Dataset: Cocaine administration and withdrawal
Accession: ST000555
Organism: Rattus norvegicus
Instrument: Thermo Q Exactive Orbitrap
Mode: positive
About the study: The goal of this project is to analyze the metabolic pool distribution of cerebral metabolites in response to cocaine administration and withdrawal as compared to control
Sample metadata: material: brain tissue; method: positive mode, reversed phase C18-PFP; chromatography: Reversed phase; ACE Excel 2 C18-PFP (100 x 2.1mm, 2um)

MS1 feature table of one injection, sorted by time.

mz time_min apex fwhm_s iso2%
400.9 2.60 8.4e4 2 -
712.8 2.60 4.8e4 2 -
603.5 2.60 4.3e4 2 -
663.8 2.60 4.3e4 2 -
600.8 2.60 4.0e4 6 -
614.6 2.60 4.0e4 2 -
444.1 2.60 3.8e4 3 -
609.0 2.60 3.8e4 2 -
706.4 2.60 3.7e4 2 -
714.1 2.60 3.5e4 5 -
616.5 2.60 3.5e4 3 -
618.2 2.60 2.8e4 5 -
846.3 2.60 2.6e4 4 -
612.1 2.61 8.4e4 3 -
217.1 2.61 7.6e4 3 -
947.5 2.61 5.6e4 2 -
316.1 2.61 5.6e4 3 -
302.0 2.61 4.3e4 2 -
698.0 2.61 4.2e4 3 -
756.7 2.61 3.8e4 3 -
854.2 2.61 3.7e4 2 -
318.2 2.61 3.5e4 3 -
216.3 2.61 3.5e4 3 -
802.0 2.61 3.3e4 2 -
646.5 2.61 3.2e4 4 -
568.5 2.61 3.2e4 2 -
601.4 2.61 2.8e4 7 -
815.9 2.61 2.6e4 4 -
194.2 2.62 7.9e4 5 -
710.9 2.62 5.7e4 3 -
585.4 2.62 5.3e4 2 -
611.4 2.62 4.5e4 4 -
218.1 2.62 3.4e4 8 -
182.1 2.62 3.4e4 29 -
712.0 2.62 9.1e4 4 -
453.8 2.62 9.0e4 2 -
763.1 2.62 8.3e4 2 -
599.5 2.62 8.0e4 2 -
610.8 2.62 7.1e4 3 -
566.4 2.62 4.7e4 2 -
158.3 2.62 4.4e4 2 -
439.5 2.62 4.0e4 3 -
288.3 2.62 2.6e4 15 -
755.5 2.63 1.0e5 3 -
95.1 2.63 6.1e4 2 -
884.0 2.63 3.0e4 4 -
884.9 2.63 2.9e4 3 -
485.9 2.63 2.8e4 3 -
583.5 2.63 2.6e4 3 -
333.2 2.64 6.5e4 2 -
442.5 2.64 5.8e4 2 -
311.3 2.64 5.3e4 2 -
622.7 2.64 5.1e4 2 -
830.2 2.64 5.0e4 3 -
312.3 2.64 4.2e4 2 -
911.5 2.64 3.6e4 3 -
762.8 2.64 3.5e4 3 -
603.1 2.64 2.7e4 2 -
413.4 2.64 1.2e5 3 -
724.9 2.64 7.6e4 2 -
402.9 2.64 6.4e4 5 -
627.4 2.64 5.8e4 3 -
600.3 2.64 4.7e4 3 -
514.8 2.64 3.8e4 2 -
104.3 2.64 3.4e4 29 -
426.6 2.64 3.4e4 2 -
580.5 2.65 7.1e4 3 -
720.2 2.65 7.0e4 2 -
900.0 2.65 3.9e4 2 -
966.3 2.65 2.9e4 2 -
527.1 2.65 2.9e4 2 -
834.7 2.66 5.1e4 4 -
327.2 2.66 4.9e4 2 -
349.3 2.66 3.7e4 2 -
691.5 2.66 3.5e4 4 -
467.6 2.66 3.2e4 4 -
766.8 2.66 2.7e4 2 -
705.8 2.66 8.6e4 2 23
295.2 2.66 5.7e4 2 -
929.8 2.66 5.0e4 2 -
580.1 2.66 4.0e4 5 -
526.2 2.66 3.8e4 3 -
784.5 2.66 3.1e4 2 -
655.8 2.66 3.0e4 5 -
502.4 2.67 8.7e4 3 -
209.1 2.67 8.6e4 2 -
488.5 2.68 8.3e4 3 -
375.2 2.68 6.1e4 2 -
836.3 2.68 3.1e4 4 -
224.1 2.68 4.6e4 3 -
547.5 2.68 4.3e4 2 -
674.1 2.69 1.0e5 3 -
195.1 2.69 7.2e4 8 -
565.9 2.69 3.2e4 3 -
234.0 2.69 3.1e4 7 -
651.1 2.69 2.7e4 9 -
248.1 2.69 2.7e4 2 -
429.7 2.70 7.6e4 2 -
539.5 2.70 6.0e4 5 -
212.2 2.70 5.7e4 3 -
